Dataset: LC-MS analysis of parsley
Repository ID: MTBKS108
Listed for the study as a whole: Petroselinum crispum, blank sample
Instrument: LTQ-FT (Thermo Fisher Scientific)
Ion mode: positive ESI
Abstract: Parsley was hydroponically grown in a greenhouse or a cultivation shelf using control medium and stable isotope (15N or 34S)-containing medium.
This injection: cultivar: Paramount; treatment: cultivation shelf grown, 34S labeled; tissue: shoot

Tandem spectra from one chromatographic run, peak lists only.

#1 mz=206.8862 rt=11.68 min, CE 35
86.0856 117
97.0400 80
131.1068 41
146.8835 288
162.8437 999
188.1493 105
189.1525 150

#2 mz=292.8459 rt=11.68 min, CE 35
206.8792 264
208.9202 999
230.9459 44

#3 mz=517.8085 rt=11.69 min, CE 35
174.8841 33
251.1461 17
265.7076 28
290.8470 69
349.8773 341
372.1847 16
375.1736 88
385.1108 17
427.9656 40
432.0519 133
433.0129 196
433.8057 999
444.2064 28
471.8439 20

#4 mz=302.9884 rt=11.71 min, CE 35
122.8530 999
191.1586 26
219.0728 107
225.1491 28
257.3101 31
259.2501 29
284.9547 143

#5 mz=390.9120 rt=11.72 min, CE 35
181.9532 16
206.9626 48
223.0050 297
244.0750 11
247.9936 174
306.8630 999
344.9468 69
360.8043 10

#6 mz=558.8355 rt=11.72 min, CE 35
215.9912 30
222.9660 79
306.9532 121
375.1381 163
390.8483 721
407.1006 17
412.1599 24
413.0219 18
425.0643 19
474.1450 90
474.7639 999
512.1512 30
512.8546 146
541.0624 20

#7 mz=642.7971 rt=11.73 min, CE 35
223.0311 38
390.8939 98
409.1182 15
456.9638 31
458.0959 36
459.0139 71
474.8354 230
496.0690 19
512.9736 26
522.1135 33
558.0340 95
558.7077 999
596.0963 54
596.7305 196

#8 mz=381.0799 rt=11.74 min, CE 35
195.8915 65
209.0383 86
209.9449 34
223.0454 274
234.0452 30
241.9629 12
247.9485 999
277.0847 14
291.0637 14
296.9070 61
336.1276 245
362.1449 290
363.1614 134
364.1201 32

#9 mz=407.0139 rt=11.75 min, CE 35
222.9163 999
259.9898 206
261.0690 18

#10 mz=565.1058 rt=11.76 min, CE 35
222.0873 312
223.0154 999
379.9202 15
381.0536 28
399.2127 11
407.0764 72
418.3417 18
419.1161 69
460.0269 11
481.0560 211
518.9233 60
547.1558 28

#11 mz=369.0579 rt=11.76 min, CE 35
103.9715 13
105.0134 35
185.1752 21
206.0970 22
223.0132 999
235.9933 14
253.9820 14
285.0311 16
310.7889 17
323.3189 13
327.1721 41
340.3271 13
350.3343 12
351.1498 117

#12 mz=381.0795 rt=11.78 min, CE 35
196.0007 35
223.0052 300
224.1541 24
234.2707 58
247.9335 999
291.0198 98
296.8682 42
319.7023 29
328.1810 26
336.0779 217
337.0658 51
362.1077 330
363.1812 419
363.9905 39

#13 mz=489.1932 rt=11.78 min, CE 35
215.0369 329
313.0386 383
340.9082 329
342.8745 192
369.7985 464
390.9335 301
404.8391 493
418.0069 247
453.4000 302
471.1426 999
472.1445 301

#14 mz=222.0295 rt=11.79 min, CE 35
85.9833 46
162.8242 999

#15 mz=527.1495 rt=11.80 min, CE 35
291.0381 46
323.0756 190
337.2256 60
365.1952 293
381.0422 904
422.1476 78
429.1779 82
437.7219 172
439.4181 63
446.9771 172
460.9591 58
467.2815 129
491.2656 73
509.1621 999

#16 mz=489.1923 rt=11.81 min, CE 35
343.0783 999
351.2541 207
353.2758 227
385.0759 412
391.4779 330
397.2502 411
401.2858 493
416.1631 288
471.0338 522

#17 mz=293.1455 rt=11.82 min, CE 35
141.8445 26
147.0423 999
148.9552 37
203.0534 325
205.2020 66
207.1097 34
209.0238 175
211.9516 60
237.0612 67
275.0368 551
284.7281 37

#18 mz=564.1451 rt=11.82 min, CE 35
222.0591 999
222.9566 34
367.2162 29
368.0645 19
380.1214 69
397.9301 84
402.1801 32
407.0609 214
418.2281 53
430.9791 52
466.0071 169
480.1023 21
544.8116 26
546.1916 74

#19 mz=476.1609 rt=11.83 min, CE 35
163.0076 110
273.7876 128
292.2166 118
326.0930 173
327.9539 337
343.0967 93
378.2612 134
402.0245 127
415.8039 58
458.1517 999
459.2354 183

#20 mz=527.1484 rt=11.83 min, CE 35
200.9634 44
331.3740 48
337.0450 70
347.2094 61
365.1934 53
377.0518 44
381.2040 599
412.0995 57
412.8309 44
436.8137 53
467.3971 92
482.9593 56
509.2578 999
510.0781 54

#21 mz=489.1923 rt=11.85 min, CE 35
213.1229 190
214.9660 225
318.0731 172
338.8240 134
343.1275 999
384.1089 248
390.8981 199
443.4820 214
453.1122 267
458.7206 191
471.2778 513

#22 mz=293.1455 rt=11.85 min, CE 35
91.0880 27
132.8698 27
142.8852 52
147.0051 999
198.0485 25
203.1450 292
205.2294 74
220.9492 81
237.0957 27
262.7729 33
275.0235 395

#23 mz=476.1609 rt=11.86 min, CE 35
262.2452 98
286.2049 69
292.1034 87
297.1784 116
327.9859 78
329.3193 87
378.3014 115
379.3382 106
388.0763 221
427.2348 87
458.1100 999
459.5163 78

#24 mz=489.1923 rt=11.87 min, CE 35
148.0224 999
308.1101 110
353.9507 80
360.2515 329
375.4077 110
391.9210 100
472.4260 266

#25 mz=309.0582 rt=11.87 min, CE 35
105.9506 23
125.9730 65
126.9553 11
146.9249 11
185.9655 151
204.0688 999
290.1488 33
291.1961 66

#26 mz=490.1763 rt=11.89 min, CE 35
148.0184 999
192.0849 72
288.0145 73
294.2335 64
319.1703 47
339.0505 47
375.1793 42
392.0770 163
400.3986 68

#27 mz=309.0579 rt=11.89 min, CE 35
126.0070 68
126.9408 22
186.0359 155
204.0009 999
263.1132 16
290.0706 75
291.0754 65

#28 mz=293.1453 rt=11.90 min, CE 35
146.9343 999
159.1133 39
172.9231 22
202.9916 294
208.7811 57
233.1501 61
237.0964 33
249.1179 27
275.1445 550

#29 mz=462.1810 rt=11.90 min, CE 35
193.9075 190
301.2659 707
315.9178 189
347.1250 248
363.3386 157
364.1620 999
388.8827 111
389.7279 161
402.0468 141

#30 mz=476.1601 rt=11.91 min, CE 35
258.0533 47
290.9673 47
298.2609 51
309.9158 51
312.1584 68
327.9706 107
339.0193 51
343.0428 67
378.0807 338
387.9149 59
427.8197 43
440.3441 47
458.0876 999
459.1286 55
